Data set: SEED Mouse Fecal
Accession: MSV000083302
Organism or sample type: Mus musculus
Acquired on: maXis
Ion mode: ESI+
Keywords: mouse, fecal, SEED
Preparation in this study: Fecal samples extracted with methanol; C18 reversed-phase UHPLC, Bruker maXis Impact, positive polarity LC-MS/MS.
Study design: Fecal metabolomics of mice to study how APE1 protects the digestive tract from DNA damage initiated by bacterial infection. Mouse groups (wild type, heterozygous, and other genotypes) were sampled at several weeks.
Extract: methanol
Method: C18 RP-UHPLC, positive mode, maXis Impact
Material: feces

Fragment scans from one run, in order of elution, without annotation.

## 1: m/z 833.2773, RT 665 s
833.2766[100], 813.9237[1], 813.5898[1], 785.2449[1], 784.9096[2], 784.5750[3], 784.2432[2], 769.9039[1], 755.2232[1], 754.8842[1]

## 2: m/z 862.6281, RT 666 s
862.6290[100], 847.9536[1], 819.2665[2], 818.9374[4], 818.5999[5], 818.2631[4], 804.2582[1], 803.9223[2], 803.5903[1], 769.9016[1]

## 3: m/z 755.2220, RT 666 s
755.2216[100], 707.1907[1], 706.8552[1], 706.5190[1], 706.1873[1]

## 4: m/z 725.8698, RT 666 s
725.8687[100], 722.7656[12], 722.5162[14], 722.2637[16], 711.5093[6], 711.2569[8], 707.1887[6], 706.8543[13], 706.5203[24], 706.1862[24]

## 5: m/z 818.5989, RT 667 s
818.5988[100], 799.2490[1], 798.9141[1], 770.8980[1], 770.5668[2], 770.2324[2], 769.8972[4], 769.5634[3], 755.2205[1], 754.8890[1]

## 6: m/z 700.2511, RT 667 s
700.2509[100], 696.9984[4], 696.7472[5], 525.3762[4], 496.3571[5], 467.3319[6], 447.3155[4], 438.3102[7], 409.2888[6], 380.2668[4]

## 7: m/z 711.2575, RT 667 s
711.2575[100], 708.1934[8], 707.8575[20], 707.7548[2], 707.5234[24], 707.1874[8], 706.8563[3], 700.2532[4], 700.0000[6], 678.2352[3]

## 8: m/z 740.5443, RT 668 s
740.5443[100], 722.7662[1], 722.5150[2], 722.2641[2], 722.0116[1]

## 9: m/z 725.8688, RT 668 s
725.8680[100], 722.7653[5], 722.5157[6], 722.2644[6], 711.5083[3], 711.2563[4], 711.0059[2], 706.8533[4], 706.5201[7], 706.1853[7]

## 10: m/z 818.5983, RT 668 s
818.5976[100], 770.5658[1], 770.2324[1], 769.8961[2], 769.5600[1], 755.2186[1], 754.8823[1], 740.5446[1]

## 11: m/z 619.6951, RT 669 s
619.6953[100], 616.4396[1], 558.0431[1], 540.0331[3], 478.0157[1], 476.0112[1], 393.9891[1], 329.1743[1], 197.0868[1], 123.0463[1]

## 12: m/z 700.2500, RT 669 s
700.2493[100], 696.9927[2], 696.7429[2], 689.2377[3], 688.9915[3], 685.9847[2], 525.3792[2], 496.3568[3], 467.3325[3], 409.2881[2]

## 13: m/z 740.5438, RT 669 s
740.5433[100], 722.7626[1], 722.5137[1], 722.2624[1], 722.0133[1]

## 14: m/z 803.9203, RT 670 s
803.9204[100], 784.5723[1], 784.2408[1], 756.2233[1], 755.8868[1], 755.5544[3], 755.2192[4], 754.8858[2], 740.5489[1], 740.2109[1]

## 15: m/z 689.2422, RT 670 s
689.2414[100], 687.5048[2], 687.1713[2], 686.8367[2], 686.4848[4], 685.9869[3], 685.7375[3], 678.2395[2], 677.9811[3], 674.7288[2]

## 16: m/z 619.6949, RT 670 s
619.6948[100], 617.4401[1], 558.0452[2], 540.0348[4], 478.0140[1], 476.0187[1], 393.9933[1], 329.1725[1], 237.1217[1], 123.0479[1]

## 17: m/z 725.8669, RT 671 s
725.8665[100], 723.0142[1], 722.7631[2], 722.5129[2], 722.2617[2], 711.5065[1], 711.2556[1], 711.0052[1], 706.5175[1], 706.1834[1]

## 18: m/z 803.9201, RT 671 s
803.9194[100], 755.8872[1], 755.5529[1], 755.2197[2], 754.8851[1], 726.2023[1]

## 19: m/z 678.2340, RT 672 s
678.2333[100], 675.4776[1], 675.2340[2], 674.9815[2], 674.7283[3], 666.9736[2], 663.7226[2], 663.4735[1], 641.9590[1], 641.7054[1]

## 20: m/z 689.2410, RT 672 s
689.2403[100], 687.4987[1], 687.1661[1], 686.8352[2], 686.4823[3], 685.9897[1], 685.7445[1], 678.2327[2], 677.9810[3], 656.2245[1]

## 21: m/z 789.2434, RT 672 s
789.2433[100], 770.0417[1], 769.8967[1], 769.7940[1], 769.5522[2], 741.2128[2], 740.8767[4], 740.5428[6], 740.2075[4], 725.8637[1]

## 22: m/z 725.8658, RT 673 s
725.8658[100], 722.7629[1], 722.5114[1], 722.2603[1], 711.5052[1], 711.2556[1]

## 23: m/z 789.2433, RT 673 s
789.2424[100], 770.0439[1], 769.7952[1], 769.5524[1], 741.2139[2], 740.8759[3], 740.5414[5], 740.2069[3], 725.8663[1], 725.5297[1]

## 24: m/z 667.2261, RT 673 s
667.2253[100], 664.4780[2], 664.2223[2], 663.9736[3], 663.7211[4], 652.9709[2], 652.7158[2], 652.4642[2], 630.6980[1], 123.0467[1]

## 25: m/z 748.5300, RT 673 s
748.5325[3], 727.2032[5], 726.8687[13], 726.5346[35], 726.2000[67], 725.8656[100], 725.5311[88]

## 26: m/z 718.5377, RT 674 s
700.7495[43], 700.4966[75], 700.2461[100], 699.9966[62], 525.3755[52], 496.3537[59], 467.3300[83], 438.3090[80], 409.2865[66], 380.2647[50]

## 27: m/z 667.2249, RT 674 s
667.2238[100], 664.2220[1], 663.9722[2], 663.7195[2], 656.2154[1], 655.9683[1], 652.9589[1], 652.7118[1], 652.4662[1], 123.0466[1]

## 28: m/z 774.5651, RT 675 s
774.5652[100], 759.0376[2], 758.7872[3], 755.2172[3], 754.8822[3], 726.8675[2], 726.5322[4], 726.1987[9], 725.8641[12], 725.5287[8]

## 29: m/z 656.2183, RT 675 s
656.2170[100], 653.4647[2], 653.2180[4], 652.9650[6], 652.7122[6], 641.9531[1], 641.7048[2], 641.4561[2], 619.6890[1], 123.0466[2]

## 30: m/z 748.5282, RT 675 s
748.5302[4], 745.5451[4], 745.2110[5], 744.8748[5], 727.2004[4], 726.8678[13], 726.5332[33], 726.1989[67], 725.8645[100], 725.5295[84]

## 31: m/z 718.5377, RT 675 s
700.4953[73], 700.2459[94], 699.9946[66], 525.3746[67], 496.3522[90], 467.3301[87], 447.3125[55], 438.3083[100], 409.2855[92], 380.2644[60]

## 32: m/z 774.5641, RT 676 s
774.5633[100], 759.0361[1], 758.7843[2], 758.5321[1], 755.2150[1], 726.8622[1], 726.5309[3], 726.1978[6], 725.8625[9], 725.5281[6]

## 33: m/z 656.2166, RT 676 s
656.2155[100], 653.4633[1], 653.2133[2], 652.9649[2], 652.7142[2], 641.9548[1], 641.7042[1], 641.4512[1], 137.0629[1], 123.0480[1]

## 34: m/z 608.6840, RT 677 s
608.6829[100], 293.1496[2], 237.1175[2], 226.9620[2], 209.0862[2], 200.9597[4], 193.0928[3], 181.0899[2], 137.0626[2], 123.0454[3]

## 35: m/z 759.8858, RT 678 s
759.8854[100], 748.0262[2], 747.7749[3], 747.5285[2], 741.2057[3], 740.8718[7], 740.5370[15], 740.2023[15], 726.0102[2], 725.7612[2]

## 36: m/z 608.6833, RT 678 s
608.6833[100], 255.1321[2], 237.1215[2], 200.9597[5], 197.0862[4], 193.0905[3], 181.0916[3], 158.9706[2], 137.0641[4], 123.0462[4]

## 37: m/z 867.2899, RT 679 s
867.2906[100], 819.2586[1], 818.9225[2], 818.5950[3], 818.2557[2], 803.9094[1], 789.5731[1], 789.2343[1], 788.9047[1], 774.2308[1]

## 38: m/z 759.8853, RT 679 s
759.8846[100], 748.0248[1], 747.7751[2], 747.5242[1], 741.2031[2], 740.8705[3], 740.5369[7], 740.2018[6], 726.0144[1], 725.7601[1]

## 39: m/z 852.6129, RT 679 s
852.6135[100], 833.2617[2], 832.9317[1], 804.5790[2], 804.2474[4], 803.9132[4], 803.5766[2], 789.2367[1], 774.8963[1], 774.5617[1]

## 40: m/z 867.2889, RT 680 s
867.2889[100], 823.5957[1], 823.2651[1], 822.9263[1], 818.9260[1], 818.5925[2], 818.2554[1], 789.5720[1], 789.2351[1], 774.5543[1]

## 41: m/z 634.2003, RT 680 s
634.1995[100], 631.4482[2], 631.1968[3], 630.9453[3], 630.6954[4], 329.1707[2], 226.9601[2], 197.0852[2], 158.9714[2], 123.0463[2]

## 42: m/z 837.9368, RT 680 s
837.9368[100], 818.9233[3], 818.5890[5], 818.2537[4], 790.2385[2], 789.9078[4], 789.5715[8], 789.2361[10], 788.9022[7], 774.5623[2]

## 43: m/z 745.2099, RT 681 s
745.2085[100], 741.5397[3], 726.8641[3], 726.5264[10], 726.2589[4], 726.1946[20], 726.0103[7], 725.8613[32], 725.7602[7], 725.5243[37]

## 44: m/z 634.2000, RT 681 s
634.2001[100], 630.9437[2], 630.6997[3], 329.1722[1], 255.1302[2], 226.9589[2], 209.0869[1], 197.0851[1], 179.0745[1], 123.0453[1]

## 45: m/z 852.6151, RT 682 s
852.6130[100], 804.5822[1], 804.2437[1], 803.9097[2], 803.5785[1], 789.2369[1], 788.9050[1], 774.8895[1], 774.5587[1], 774.2247[1]

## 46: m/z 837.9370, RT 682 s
837.9374[100], 818.9224[1], 818.5872[1], 818.2527[1], 790.2405[1], 789.9055[2], 789.5707[4], 789.2347[5], 788.9006[3], 774.5613[1]

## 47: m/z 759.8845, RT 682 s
759.8845[100], 740.5349[1], 740.2023[1], 726.0098[1], 725.7605[1], 725.5085[1]

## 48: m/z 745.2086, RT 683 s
745.2084[100], 726.8671[1], 726.5258[4], 726.2607[2], 726.1953[6], 726.0104[4], 725.8598[11], 725.7596[4], 725.5229[13], 714.7544[1]

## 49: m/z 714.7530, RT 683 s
714.7523[100], 711.4970[4], 711.2524[4], 703.4955[4], 700.2431[3], 678.4788[3], 678.2295[4], 496.3500[3], 467.3262[3], 438.3044[3]

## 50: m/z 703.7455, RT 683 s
703.7456[100], 700.9940[3], 700.7435[7], 700.4926[9], 700.2419[10], 689.4845[4], 689.2322[6], 688.9855[4], 667.4710[4], 667.2201[5]

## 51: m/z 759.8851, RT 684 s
759.8848[100], 726.0075[1]

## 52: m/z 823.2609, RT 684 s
823.2614[100], 804.2476[1], 803.9156[2], 803.5784[1], 775.5646[1], 775.2327[2], 774.8951[4], 774.5617[6], 774.2258[3], 745.2045[1]

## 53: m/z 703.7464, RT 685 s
703.7458[100], 700.7456[3], 700.4932[6], 700.2424[5], 692.4894[3], 689.4866[3], 689.2350[4], 688.9861[2], 667.2200[4], 226.9604[2]

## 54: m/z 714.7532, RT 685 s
714.7526[100], 711.5004[2], 711.2460[2], 703.7456[3], 703.4935[4], 700.2407[2], 681.9863[2], 681.7330[3], 681.4829[2], 678.2261[2]

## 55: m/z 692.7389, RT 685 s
692.7393[100], 689.9847[4], 689.7375[9], 689.4864[13], 689.2354[14], 678.4766[6], 678.2301[8], 677.9763[5], 656.4681[3], 656.2144[4]

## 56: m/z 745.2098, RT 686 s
745.2100[100], 726.5223[1], 726.2606[1], 726.1958[1], 726.0132[1], 725.8621[1], 725.7609[2], 725.5209[2]

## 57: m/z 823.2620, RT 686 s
823.2626[100], 806.5651[1], 775.5637[1], 775.2292[1], 774.8973[2], 774.5627[3], 774.2285[2], 745.2072[1], 744.8735[1]

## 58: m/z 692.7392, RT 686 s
692.7399[100], 689.7351[6], 689.4864[6], 689.2349[7], 678.7296[2], 678.4767[3], 678.2291[4], 677.9755[3], 656.4667[3], 656.2131[3]

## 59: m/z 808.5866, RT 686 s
808.5860[100], 806.5660[4], 806.3149[4], 806.0657[2], 789.2382[4], 788.9043[3], 760.5546[4], 760.2208[7], 759.8854[10], 759.5515[6]

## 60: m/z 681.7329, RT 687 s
681.7333[100], 678.9803[9], 678.7311[16], 678.4786[18], 678.2290[23], 667.7225[6], 667.4712[7], 667.2212[12], 666.9696[7], 645.2053[5]

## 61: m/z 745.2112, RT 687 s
745.2109[100], 726.2642[1], 726.0128[1], 725.8640[1], 725.7648[1], 725.5204[1]

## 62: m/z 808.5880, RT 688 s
808.5873[100], 806.8178[1], 806.5695[2], 806.3149[3], 806.0663[1], 788.9058[2], 760.5557[3], 760.2227[5], 759.8858[8], 759.5533[4]

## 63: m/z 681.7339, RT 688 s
681.7345[100], 678.9828[3], 678.7305[8], 678.4803[11], 678.2283[10], 667.4711[5], 667.2241[6], 666.9716[4], 645.2081[4], 644.9590[3]

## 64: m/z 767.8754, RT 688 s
746.5480[5], 746.2132[15], 745.8793[35], 745.5454[69], 745.2103[100], 744.8762[87]

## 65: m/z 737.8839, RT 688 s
703.7491[53], 525.3732[82], 496.3521[99], 467.8321[60], 467.3289[92], 447.3128[52], 438.8094[51], 438.3062[100], 409.2830[82], 380.2620[61]

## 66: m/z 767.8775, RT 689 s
746.5522[5], 746.2162[14], 745.8826[33], 745.5480[69], 745.2136[100], 744.8790[82]

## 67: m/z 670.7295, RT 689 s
670.7299[100], 667.9788[6], 667.7264[15], 667.4765[19], 667.2244[19], 666.9705[4], 656.7184[3], 656.4700[7], 656.2187[8], 655.9672[7]

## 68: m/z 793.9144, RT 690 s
793.9142[100], 774.8995[4], 774.5643[6], 774.2324[6], 773.5506[2], 746.2155[3], 745.8820[6], 745.5469[14], 745.2131[18], 744.8787[11]

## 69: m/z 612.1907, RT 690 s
612.1888[100], 329.1728[2], 307.1659[3], 237.1196[4], 200.9622[3], 195.1118[3], 181.0921[3], 179.0762[2], 137.0639[4], 123.0461[9]

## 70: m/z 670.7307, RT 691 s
670.7305[100], 668.2298[2], 667.9820[2], 667.7260[7], 667.4772[8], 667.2266[8], 656.4670[4], 656.2203[4], 655.9719[3], 123.0469[2]

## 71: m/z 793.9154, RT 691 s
793.9161[100], 774.5675[3], 774.2305[2], 773.5511[1], 773.3008[1], 746.2185[2], 745.8846[5], 745.5488[11], 745.2146[13], 744.8810[8]

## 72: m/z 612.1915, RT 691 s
612.1907[100], 329.1724[3], 237.1216[4], 221.1255[2], 200.9598[2], 197.0877[2], 193.0913[2], 181.0909[3], 137.0632[3], 123.0475[5]

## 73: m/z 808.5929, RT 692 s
808.5927[100], 806.5723[1], 806.3196[1], 760.5601[1], 760.2254[1], 759.8909[2], 759.5565[1], 745.2159[1], 744.8813[1]

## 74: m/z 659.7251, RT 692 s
659.7233[100], 656.9722[5], 656.7215[9], 656.4694[10], 656.2180[11], 645.7178[2], 645.4594[3], 645.2121[6], 644.9622[3], 137.0635[2]

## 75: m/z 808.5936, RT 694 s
808.5946[100], 760.2278[1], 759.8951[1], 759.5568[1], 745.5513[1], 745.2165[1], 744.8834[1]

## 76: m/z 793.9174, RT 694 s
793.9185[100], 773.8006[1], 773.5535[1], 773.2983[1], 746.2191[1], 745.8856[2], 745.5519[4], 745.2170[6], 744.8828[4]

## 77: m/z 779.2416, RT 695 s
779.2416[100], 762.7973[2], 762.5464[3], 762.2943[4], 762.0430[2], 760.8919[1], 760.5626[3], 760.2271[6], 759.8943[10], 759.5586[10]

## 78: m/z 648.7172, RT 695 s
648.7180[100], 645.9601[4], 645.7175[12], 645.4639[11], 645.2158[15], 644.9634[3], 634.4552[4], 634.2077[5], 633.9578[3], 123.0476[3]

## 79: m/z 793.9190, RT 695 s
793.9188[100], 773.5555[1], 773.3040[1], 745.8878[2], 745.5527[3], 745.2176[4], 744.8835[3]

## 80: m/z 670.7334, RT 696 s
670.7333[100], 667.4733[1], 667.2218[1], 659.7303[1], 659.4799[1], 329.1749[1], 237.1215[1], 181.0920[1], 137.0628[1], 123.0483[1]

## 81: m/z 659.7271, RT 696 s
659.7258[100], 657.6318[1], 657.4629[1], 656.7211[1], 656.6409[3], 656.4675[1], 656.2210[1], 645.2184[1], 329.1750[1], 123.0473[1]

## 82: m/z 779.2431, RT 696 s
779.2426[100], 763.0480[1], 762.7981[2], 762.5456[2], 762.2944[3], 762.0423[1], 760.5664[1], 760.2285[3], 759.8951[4], 759.5596[4]

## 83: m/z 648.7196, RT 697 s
648.7185[100], 645.7162[5], 645.4657[5], 645.2162[5], 634.4537[1], 634.2078[2], 633.9590[1], 329.1733[2], 197.0900[1], 123.0483[3]

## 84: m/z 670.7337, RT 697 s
670.7336[100], 667.4791[1], 659.7270[1], 659.4729[1], 369.2100[1], 329.1765[1], 181.0925[1], 179.0766[1], 137.0636[1], 123.0475[1]

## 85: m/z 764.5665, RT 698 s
764.5666[100], 763.0474[4], 762.7979[7], 762.5464[10], 762.2957[13], 762.0433[7], 745.8875[7], 745.5526[16], 745.2186[26], 744.8839[27]

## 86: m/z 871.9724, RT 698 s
871.9725[100], 823.9453[1], 823.6062[2], 823.2708[3], 822.9359[1], 808.5948[1], 808.2672[1], 794.2517[1], 793.9199[1], 793.5826[1]

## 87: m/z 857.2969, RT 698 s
857.2966[100], 837.9487[2], 837.6148[2], 809.6013[1], 809.2634[3], 808.9305[7], 808.5955[7], 808.2599[5], 793.9174[1], 793.5829[1]

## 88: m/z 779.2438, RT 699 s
779.2435[100], 762.7956[1], 762.5458[1], 762.2975[1], 762.0501[1], 759.8999[1], 759.5552[1]

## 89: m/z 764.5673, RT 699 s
764.5669[100], 763.0478[2], 762.7986[4], 762.5449[6], 762.2958[7], 762.0456[4], 745.8859[3], 745.5529[6], 745.2185[12], 744.8845[12]

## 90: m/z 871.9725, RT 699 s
871.9731[100], 827.9450[1], 823.6056[1], 823.2747[2], 822.9390[1], 808.5977[1], 808.2582[1], 793.9195[2], 793.5901[1], 779.5815[1]

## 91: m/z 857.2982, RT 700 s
857.2969[100], 854.6306[1], 809.5953[1], 809.2652[2], 808.9280[4], 808.5950[4], 808.2625[3], 793.9177[1], 779.5768[1], 779.2426[1]

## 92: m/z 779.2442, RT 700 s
779.2435[100], 762.5455[1], 762.2936[1]

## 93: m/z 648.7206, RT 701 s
648.7189[100], 645.7144[1], 645.2172[1], 329.1740[1], 209.0890[1], 197.0892[1], 195.1101[1], 181.0922[1], 137.0635[1], 123.0486[1]

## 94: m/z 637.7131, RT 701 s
637.7115[100], 634.7097[1], 634.4607[2], 634.2115[3], 329.1753[2], 255.1338[1], 226.9627[3], 181.0934[2], 158.9715[1], 123.0484[3]

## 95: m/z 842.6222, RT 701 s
842.6212[100], 823.6089[1], 823.2676[1], 822.9385[2], 794.9194[1], 794.5900[3], 794.2548[6], 793.9208[7], 793.5848[5], 779.2430[1]

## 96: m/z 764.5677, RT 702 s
764.5676[100], 763.0506[1], 762.7975[1], 762.5465[2], 762.2977[2], 762.0443[1], 745.5541[1], 745.2200[2], 744.8847[2], 729.2751[1]

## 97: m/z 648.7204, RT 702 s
648.7198[100], 329.1748[1], 255.1332[1], 197.0880[1], 181.0922[1], 137.0647[1], 123.0470[1]

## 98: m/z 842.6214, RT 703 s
842.6209[100], 823.2720[1], 822.9401[1], 794.9244[1], 794.5883[2], 794.2527[3], 793.9209[5], 793.5845[3], 779.2433[1], 764.5692[1]

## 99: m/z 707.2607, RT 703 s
707.2598[100], 704.2559[6], 704.0054[8], 703.7581[8], 692.9972[5], 692.7468[7], 692.4987[4], 670.9876[4], 670.7366[6], 670.4831[4]

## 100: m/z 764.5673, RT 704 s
764.5672[100], 762.7980[1], 762.5461[1], 762.2960[1], 762.0455[1], 745.2197[1], 744.8834[1]

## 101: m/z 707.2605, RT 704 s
707.2602[100], 704.2549[3], 704.0081[5], 703.7552[8], 696.0027[3], 692.9978[4], 692.7472[4], 670.9882[3], 670.7288[4], 670.4825[2]

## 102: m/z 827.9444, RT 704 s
827.9440[100], 809.8312[1], 808.5951[2], 808.2607[2], 780.2448[2], 779.9129[4], 779.5779[6], 779.2437[9], 778.9080[5], 764.5711[2]

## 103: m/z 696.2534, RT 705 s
696.2525[100], 693.5001[5], 693.2485[10], 692.9985[12], 692.7497[12], 681.9938[6], 681.7413[9], 681.4913[4], 659.9785[4], 659.7264[6]

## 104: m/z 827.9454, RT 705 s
827.9448[100], 808.5937[1], 780.2463[1], 779.9127[3], 779.5789[5], 779.2439[7], 778.9074[4], 764.9015[1], 764.5651[1], 764.2303[1]

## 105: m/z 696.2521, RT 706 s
696.2521[100], 693.4979[3], 693.2512[6], 692.9993[7], 692.7468[9], 682.2406[2], 681.9911[4], 681.7417[5], 659.9750[3], 659.7307[5]

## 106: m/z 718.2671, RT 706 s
718.2667[100], 715.0107[2], 707.5093[1], 707.2597[3], 707.0089[5], 685.7476[2], 685.4902[2], 685.2473[2], 684.9973[2], 681.7424[1]

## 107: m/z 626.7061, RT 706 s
626.7050[100], 623.4436[2], 623.0636[2], 329.1717[2], 255.1326[2], 209.0900[2], 197.0910[2], 181.0943[2], 137.0657[2], 123.0470[5]

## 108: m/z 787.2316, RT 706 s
783.9142[4], 783.5787[4], 765.9052[5], 765.5707[14], 765.2371[37], 764.9021[66], 764.5671[100], 764.2324[80]

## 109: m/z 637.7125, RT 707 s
637.7119[100], 267.1342[1], 237.1203[1], 226.9624[1], 223.1055[1], 209.0895[1], 181.0930[1], 158.9737[1], 137.0636[1], 123.0491[1]

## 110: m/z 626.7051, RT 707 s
626.7048[100], 623.0663[2], 255.1342[2], 237.1228[1], 209.0880[2], 197.0890[2], 195.1104[2], 181.0919[2], 179.0781[2], 123.0475[3]

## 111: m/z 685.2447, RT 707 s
685.2449[100], 682.4912[5], 682.2433[10], 681.9916[12], 681.7404[14], 671.2331[4], 670.9858[6], 670.7314[7], 670.4812[6], 648.9703[4]

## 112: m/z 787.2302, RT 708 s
784.2489[4], 783.9168[7], 783.5803[4], 765.9025[4], 765.5698[15], 765.2353[34], 764.9008[67], 764.5668[100], 764.2318[78]

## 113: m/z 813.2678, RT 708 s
813.2676[100], 810.0773[3], 809.8268[3], 793.9179[3], 793.5840[3], 765.5714[3], 765.2350[6], 764.9011[13], 764.5671[17], 764.2328[10]

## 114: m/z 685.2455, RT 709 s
685.2449[100], 682.4938[3], 682.2442[5], 681.9897[6], 681.7426[8], 670.9855[3], 670.7337[4], 670.4808[2], 648.9675[2], 648.7170[2]

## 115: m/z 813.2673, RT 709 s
813.2675[100], 810.3300[1], 810.0786[2], 809.8262[2], 793.9203[2], 765.5707[2], 765.2358[5], 764.9009[10], 764.5676[14], 764.2320[7]

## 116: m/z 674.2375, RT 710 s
674.2371[100], 671.7365[3], 671.4851[5], 671.2343[12], 670.9841[15], 670.7341[16], 659.9768[7], 659.7266[8], 659.4754[6], 637.7108[2]

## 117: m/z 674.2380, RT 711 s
674.2376[100], 671.4872[4], 671.2350[6], 670.9830[8], 670.7344[11], 659.9758[4], 659.7234[4], 659.4753[4], 637.7147[2], 123.0475[2]

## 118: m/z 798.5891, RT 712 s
798.5897[100], 795.5856[1], 780.2411[1], 779.9129[3], 779.5746[6], 779.2403[11], 778.9066[11], 766.0494[1], 765.7961[2], 765.5496[1]
